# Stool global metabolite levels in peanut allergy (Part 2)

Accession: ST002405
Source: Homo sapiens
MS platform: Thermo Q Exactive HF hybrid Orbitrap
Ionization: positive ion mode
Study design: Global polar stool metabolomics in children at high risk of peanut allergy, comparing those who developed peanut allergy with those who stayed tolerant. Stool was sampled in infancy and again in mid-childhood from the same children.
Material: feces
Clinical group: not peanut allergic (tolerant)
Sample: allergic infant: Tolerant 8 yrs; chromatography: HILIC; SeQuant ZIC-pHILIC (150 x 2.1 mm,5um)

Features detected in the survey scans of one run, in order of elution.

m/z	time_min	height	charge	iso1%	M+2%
238.1295	10.73	2.7e5	-	-	-
216.0877	10.73	1.3e5	-	-	-
168.1022	10.73	1.2e5	-	-	-
214.1182	10.73	1.0e5	-	-	-
233.1502	10.75	6.7e5	1	6	-
272.1250	10.75	4.6e5	1	11	-
247.1298	10.75	3.2e5	-	-	-
90.0920	10.75	1.0e5	-	-	-
190.1443	10.75	9.9e4	-	-	-
263.1606	10.77	4.9e5	1	11	-
128.0711	10.77	2.4e5	-	-	-
274.1861	10.77	1.4e5	-	-	-
240.0190	10.77	1.1e5	-	-	-
161.0927	10.77	1.0e5	-	-	-
220.1185	10.79	5.7e5	-	-	-
277.1404	10.79	4.1e5	-	-	-
274.0907	10.79	3.2e5	1	14	-
308.1326	10.79	2.9e5	-	-	-
148.0610	10.79	2.0e5	-	-	-
252.1088	10.81	2.8e5	-	-	-
286.1410	10.81	2.2e5	-	-	-
146.9808	10.81	1.9e5	-	-	-
187.1083	10.81	1.7e5	-	-	-
144.1025	10.81	1.7e5	-	-	-
208.0821	10.81	1.2e5	-	-	-
135.1020	10.84	6.5e5	-	-	-
252.1068	10.84	2.5e5	-	-	-
458.2676	10.84	2.4e5	1	33	-
286.1385	10.84	2.0e5	1	20	-
184.0610	10.84	1.9e5	-	-	-
178.0715	10.84	1.5e5	-	-	-
232.0827	10.84	1.5e5	-	-	-
303.1173	10.84	1.1e5	-	-	-
308.1353	10.86	3.1e5	1	12	-
458.2629	10.86	2.4e5	1	34	-
246.1824	10.86	1.6e5	-	-	-
266.1243	10.88	4.2e5	1	11	-
192.0870	10.88	1.2e5	-	-	-
102.0556	10.90	6.8e5	-	-	-
74.0608	10.90	3.3e5	-	-	-
349.1495	10.90	1.7e5	-	-	-
238.0720	10.90	1.1e5	-	-	-
254.1225	10.90	1.1e5	-	-	-
358.1590	10.90	1.0e5	-	-	-
246.1803	10.92	1.5e5	-	-	-
263.1251	10.92	1.1e5	-	-	-
250.1291	10.94	4.3e5	-	-	-
236.1137	10.94	3.0e5	-	-	-
107.0660	10.94	2.3e5	-	-	-
220.1185	10.94	1.7e5	-	-	-
234.0983	10.94	1.5e5	-	-	-
194.1029	10.94	1.4e5	-	-	-
497.3007	10.94	1.2e5	-	-	-
274.0917	10.94	1.2e5	-	-	-
78.0679	10.94	1.1e5	-	-	-
274.1272	10.94	1.0e5	-	-	-
276.1179	10.96	3.1e5	1	11	-
255.1350	10.96	2.8e5	-	-	-
226.1276	10.96	2.3e5	-	-	-
219.1348	10.96	2.2e5	-	-	-
329.1370	10.96	2.1e5	1	24	-
301.1521	10.96	2.0e5	-	-	-
274.1298	10.96	1.3e5	-	-	-
497.3063	10.96	1.3e5	-	-	-
266.1224	10.98	3.7e5	-	-	-
292.1402	10.98	3.6e5	1	12	-
255.1329	10.98	2.4e5	-	-	-
229.0822	10.98	1.5e5	-	-	-
245.1142	10.98	1.4e5	-	-	-
240.1332	10.98	1.2e5	-	-	-
164.0853	11.01	4.1e5	-	-	-
178.0591	11.01	3.8e5	-	-	-
118.0797	11.01	3.5e5	-	-	-
292.1377	11.01	2.9e5	1	15	-
329.1338	11.01	2.4e5	1	18	-
271.1277	11.01	2.3e5	-	-	-
219.1339	11.01	2.2e5	-	-	-
240.1353	11.01	1.6e5	-	-	-
301.1491	11.01	1.5e5	-	-	-
192.0660	11.01	1.4e5	-	-	-
157.0744	11.01	1.4e5	-	-	-
254.1247	11.01	1.2e5	-	-	-
150.1130	11.01	1.1e5	-	-	-
283.1665	11.01	1.0e5	-	-	-
130.0867	11.03	5.9e5	-	-	-
198.0765	11.03	2.0e5	-	-	-
156.0419	11.03	1.4e5	-	-	-
285.1431	11.03	1.1e5	-	-	-
306.1363	11.06	1.7e5	1	26	-
113.1079	11.06	1.1e5	-	-	-
248.0964	11.06	1.0e5	-	-	-
132.0772	11.08	4.9e5	-	-	-
307.1511	11.08	3.1e5	1	13	-
276.1427	11.08	1.1e5	-	-	-
229.0830	11.08	1.0e5	-	-	-
203.1399	11.10	2.1e5	-	-	-
322.1743	11.10	1.5e5	-	-	-
230.1146	11.10	1.4e5	-	-	-
307.1485	11.12	3.0e5	1	14	21
159.0768	11.12	1.7e5	-	-	-
